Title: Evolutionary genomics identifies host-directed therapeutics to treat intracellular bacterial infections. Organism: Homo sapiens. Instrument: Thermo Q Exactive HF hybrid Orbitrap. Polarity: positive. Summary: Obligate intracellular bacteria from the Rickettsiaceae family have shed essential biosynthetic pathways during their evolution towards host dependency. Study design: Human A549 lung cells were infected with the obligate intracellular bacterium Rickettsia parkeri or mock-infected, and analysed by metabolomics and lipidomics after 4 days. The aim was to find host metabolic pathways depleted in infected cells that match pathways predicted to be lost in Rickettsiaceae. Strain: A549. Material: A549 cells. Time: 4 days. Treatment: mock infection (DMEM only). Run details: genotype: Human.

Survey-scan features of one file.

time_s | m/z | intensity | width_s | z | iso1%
172 | 110.0649 | 1.3e6 | 12 | 1 | 9
172 | 138.0913 | 1.0e6 | 11 | 1 | 10
172 | 233.1117 | 3.2e5 | 11 | - | -
173 | 77.0389 | 2.7e5 | 2 | - | -
173 | 185.0968 | 2.9e6 | 18 | 1 | 11
175 | 423.1054 | 5.0e5 | 12 | - | -
175 | 140.9958 | 4.4e5 | 41 | - | -
175 | 130.0684 | 2.6e5 | 5 | - | -
176 | 136.0617 | 1.6e6 | 15 | - | -
176 | 245.1859 | 4.4e5 | 15 | 1 | 18
176 | 70.0652 | 2.7e5 | 40 | - | -
176 | 83.0603 | 1.4e6 | 5 | - | -
176 | 280.0425 | 6.0e5 | 15 | 1 | 15
177 | 202.1224 | 2.3e5 | 47 | - | -
177 | 146.1539 | 9.0e5 | 16 | - | -
177 | 321.0690 | 6.7e5 | 20 | - | -
178 | 414.0463 | 3.5e5 | 13 | - | -
180 | 103.1310 | 1.7e6 | 7 | - | -
180 | 77.0390 | 2.8e5 | 5 | - | -
180 | 112.1121 | 2.6e6 | 5 | - | -
181 | 100.0757 | 2.4e6 | 4 | - | -
181 | 103.1311 | 1.5e6 | 5 | - | -
182 | 100.0757 | 2.4e6 | 5 | 1 | 8
182 | 270.9831 | 4.1e5 | 22 | - | -
182 | 306.9598 | 4.0e5 | 20 | - | -
182 | 192.0688 | 2.7e5 | 16 | - | -
184 | 130.0321 | 4.2e5 | 18 | - | -
184 | 98.5120 | 8.5e5 | 5 | - | -
184 | 214.0993 | 4.5e5 | 36 | - | -
186 | 83.0604 | 2.1e6 | 10 | - | -
186 | 84.0444 | 3.4e5 | 21 | - | -
186 | 84.0808 | 9.0e5 | 9 | - | -
187 | 214.1015 | 4.8e5 | 39 | - | -
187 | 100.0757 | 2.2e6 | 3 | - | -
190 | 77.0390 | 3.3e5 | 17 | - | -
191 | 100.0757 | 2.5e6 | 5 | - | -
191 | 251.1389 | 4.4e5 | 8 | 1 | 14
191 | 214.0799 | 5.4e5 | 17 | - | -
192 | 219.1125 | 3.1e5 | 7 | - | -
194 | 88.0757 | 6.7e5 | 5 | - | -
195 | 174.1488 | 3.9e5 | 10 | 1 | 10
195 | 139.0500 | 2.6e5 | 2 | - | -
196 | 156.1382 | 6.6e5 | 10 | 1 | 15
198 | 202.1073 | 5.5e5 | 14 | 1 | 10
199 | 310.0136 | 4.6e5 | 17 | 1 | 16
199 | 222.1221 | 3.4e5 | 13 | - | -
199 | 220.1276 | 2.8e5 | 9 | - | -
199 | 242.0997 | 2.0e6 | 12 | 1 | 10
199 | 315.0634 | 9.7e5 | 13 | 1 | 17
199 | 246.1140 | 3.5e5 | 8 | - | -
200 | 100.0757 | 2.4e6 | 7 | - | -
200 | 83.0603 | 1.6e6 | 9 | - | -
200 | 114.0913 | 1.2e6 | 16 | - | -
200 | 84.0808 | 9.6e5 | 9 | - | -
200 | 101.1073 | 9.2e5 | 7 | - | -
200 | 114.1277 | 4.0e5 | 21 | - | -
200 | 116.1070 | 3.5e5 | 99 | - | -
200 | 493.1475 | 2.7e5 | 7 | 1 | 29
200 | 80.0496 | 1.3e6 | 3 | - | -
201 | 214.0997 | 4.5e5 | 18 | - | -
201 | 214.1004 | 4.2e5 | 5 | - | -
202 | 214.0799 | 4.9e5 | 8 | - | -
203 | 84.0808 | 1.1e6 | 13 | - | -
203 | 83.0604 | 1.5e6 | 5 | - | -
203 | 60.0445 | 9.8e5 | 13 | - | -
204 | 247.0745 | 1.6e6 | 16 | 1 | 12
204 | 318.1352 | 2.9e5 | 7 | - | -
204 | 184.0966 | 2.3e5 | 15 | - | -
204 | 116.0706 | 1.2e6 | 17 | - | -
205 | 214.1016 | 4.7e5 | 15 | - | -
206 | 83.0604 | 1.4e6 | 2 | - | -
206 | 231.1701 | 9.8e5 | 10 | - | -
206 | 680.4799 | 2.6e5 | 40 | - | -
206 | 88.1121 | 7.9e5 | 46 | - | -
207 | 300.2895 | 1.0e6 | 20 | - | -
207 | 331.9147 | 3.9e5 | 19 | - | -
208 | 101.1073 | 9.2e5 | 6 | - | -
209 | 77.0390 | 2.6e5 | 4 | - | -
210 | 80.0495 | 1.5e6 | 35 | - | -
210 | 152.0705 | 2.7e5 | 18 | - | -
210 | 206.1020 | 2.5e5 | 68 | - | -
210 | 100.0757 | 2.5e6 | 16 | - | -
210 | 162.0760 | 1.1e6 | 92 | - | -
210 | 88.1121 | 1.0e6 | 7 | - | -
210 | 120.0807 | 6.6e5 | 5 | 1 | 10
210 | 282.1194 | 4.3e5 | 14 | - | -
210 | 229.0116 | 4.2e5 | 18 | - | -
213 | 77.0390 | 2.9e5 | 3 | - | -
213 | 83.0604 | 1.4e6 | 4 | - | -
216 | 116.0706 | 1.3e6 | 10 | - | -
216 | 338.3415 | 9.5e5 | 41 | - | -
216 | 204.0864 | 3.3e5 | 17 | - | -
217 | 170.0811 | 2.0e6 | 26 | - | -
217 | 116.0706 | 1.1e6 | 5 | - | -
218 | 100.0757 | 2.4e6 | 3 | - | -
218 | 196.1801 | 2.8e5 | 41 | - | -
218 | 208.1541 | 2.6e5 | 32 | - | -
218 | 250.1284 | 5.5e5 | 18 | - | -
219 | 141.9586 | 2.7e6 | 5 | - | -
220 | 77.0390 | 2.7e5 | 5 | - | -
221 | 98.5120 | 6.9e5 | 20 | - | -
221 | 214.0800 | 4.0e5 | 3 | - | -
222 | 214.0990 | 4.8e5 | 8 | - | -
224 | 86.0964 | 1.5e6 | 18 | - | -
224 | 83.0604 | 1.3e6 | 2 | - | -
224 | 88.0757 | 8.6e5 | 32 | - | -
224 | 144.0655 | 6.8e5 | 16 | - | -
225 | 100.0757 | 2.5e6 | 5 | - | -
225 | 77.0390 | 2.8e5 | 4 | - | -
226 | 116.0706 | 1.2e6 | 3 | - | -
226 | 215.0483 | 3.8e5 | 14 | - | -
226 | 363.9814 | 2.4e5 | 21 | - | -
226 | 255.0061 | 1.9e6 | 19 | - | -
226 | 83.0604 | 1.4e6 | 6 | - | -
226 | 60.0446 | 1.1e6 | 32 | - | -
226 | 235.0548 | 6.7e5 | 16 | - | -
226 | 211.1328 | 5.8e5 | 160 | - | -
226 | 228.1958 | 4.8e5 | 85 | - | -
226 | 257.0065 | 4.4e5 | 19 | - | -
226 | 537.5352 | 2.9e5 | 49 | - | -
226 | 206.0672 | 2.9e5 | 48 | - | -
226 | 231.9902 | 2.3e5 | 16 | - | -
228 | 84.0808 | 9.8e5 | 2 | - | -
228 | 322.9548 | 2.3e5 | 19 | - | -
228 | 116.0706 | 1.1e6 | 5 | - | -
228 | 114.0914 | 1.1e6 | 2 | - | -
228 | 213.9791 | 9.5e5 | 18 | - | -
228 | 158.0811 | 5.4e5 | 12 | - | -
228 | 123.0916 | 5.1e5 | 14 | - | -
228 | 196.1801 | 2.5e5 | 11 | - | -
229 | 141.9586 | 2.5e6 | 7 | - | -
229 | 61.0398 | 1.1e6 | 70 | - | -
229 | 135.1015 | 9.0e5 | 96 | 1 | 9
229 | 110.0200 | 1.0e6 | 6 | - | -
229 | 204.0979 | 4.7e5 | 16 | - | -
231 | 124.0393 | 1.1e6 | 15 | 1 | 7
232 | 100.0757 | 2.5e6 | 5 | - | -
233 | 141.9586 | 2.5e6 | 4 | - | -
233 | 114.0913 | 1.1e6 | 5 | - | -
233 | 116.0706 | 1.2e6 | 7 | - | -
233 | 77.0390 | 3.1e5 | 10 | - | -
233 | 136.0756 | 2.8e5 | 7 | - | -
233 | 137.0596 | 2.4e5 | 7 | - | -
234 | 179.0701 | 2.6e5 | 7 | - | -
234 | 214.0799 | 4.2e5 | 8 | - | -
235 | 110.0200 | 1.1e6 | 3 | - | -
235 | 214.1014 | 5.1e5 | 19 | - | -
235 | 130.0862 | 1.2e6 | 2 | - | -
236 | 83.0604 | 1.3e6 | 6 | - | -
237 | 196.1611 | 2.3e5 | 7 | - | -
238 | 114.0914 | 1.2e6 | 5 | - | -
239 | 83.0604 | 1.3e6 | 6 | - | -
240 | 100.0757 | 2.5e6 | 9 | - | -
240 | 80.0495 | 1.5e6 | 16 | - | -
240 | 237.1233 | 2.9e5 | 8 | - | -
240 | 102.1277 | 2.9e6 | 14 | - | -
240 | 402.2121 | 8.0e5 | 9 | - | -
240 | 232.2099 | 4.1e5 | 13 | 1 | 19
242 | 205.0641 | 3.0e6 | 45 | - | -
242 | 114.0913 | 1.1e6 | 3 | - | -
242 | 60.0446 | 1.1e6 | 6 | - | -
242 | 116.0706 | 1.0e6 | 3 | - | -
242 | 162.0583 | 7.5e5 | 31 | - | -
243 | 214.1051 | 2.3e5 | 15 | - | -
244 | 131.0896 | 7.6e5 | 27 | - | -
244 | 214.0799 | 4.8e5 | 3 | - | -
245 | 77.0390 | 3.1e5 | 8 | - | -
245 | 214.0990 | 4.4e5 | 2 | - | -
246 | 84.0808 | 1.0e6 | 14 | - | -
246 | 116.0706 | 1.0e6 | 3 | - | -
246 | 100.0757 | 2.5e6 | 3 | - | -
246 | 114.0913 | 1.1e6 | 3 | - | -
246 | 188.0917 | 3.3e5 | 21 | - | -
247 | 83.0604 | 1.5e6 | 4 | - | -
248 | 70.0652 | 4.1e5 | 35 | - | -
250 | 198.0872 | 4.8e5 | 15 | - | -
250 | 214.1003 | 4.4e5 | 7 | - | -
250 | 196.1778 | 2.5e5 | 12 | - | -
250 | 88.0757 | 7.5e5 | 7 | - | -
250 | 196.1802 | 2.7e5 | 45 | - | -
250 | 110.0200 | 1.2e6 | 20 | - | -
250 | 118.1226 | 6.0e5 | 18 | - | -
252 | 141.9586 | 3.0e6 | 19 | - | -
252 | 214.1010 | 4.9e5 | 9 | - | -
252 | 80.0495 | 1.3e6 | 10 | - | -
252 | 114.0913 | 1.2e6 | 11 | - | -
253 | 98.5120 | 5.8e5 | 11 | - | -
255 | 196.1589 | 2.8e5 | 104 | - | -
256 | 77.0390 | 2.9e5 | 5 | - | -
256 | 196.1611 | 2.4e5 | 4 | - | -
257 | 84.0808 | 9.6e5 | 9 | - | -
257 | 137.0458 | 3.4e5 | 38 | - | -
258 | 84.0808 | 1.1e6 | 4 | - | -
259 | 60.0446 | 1.1e6 | 18 | - | -
259 | 135.1015 | 8.7e5 | 16 | - | -
260 | 214.1016 | 4.8e5 | 18 | - | -
261 | 196.0967 | 4.8e5 | 7 | - | -
261 | 100.0757 | 2.5e6 | 15 | - | -
262 | 80.0495 | 1.1e6 | 6 | - | -
262 | 77.0390 | 2.7e5 | 5 | - | -
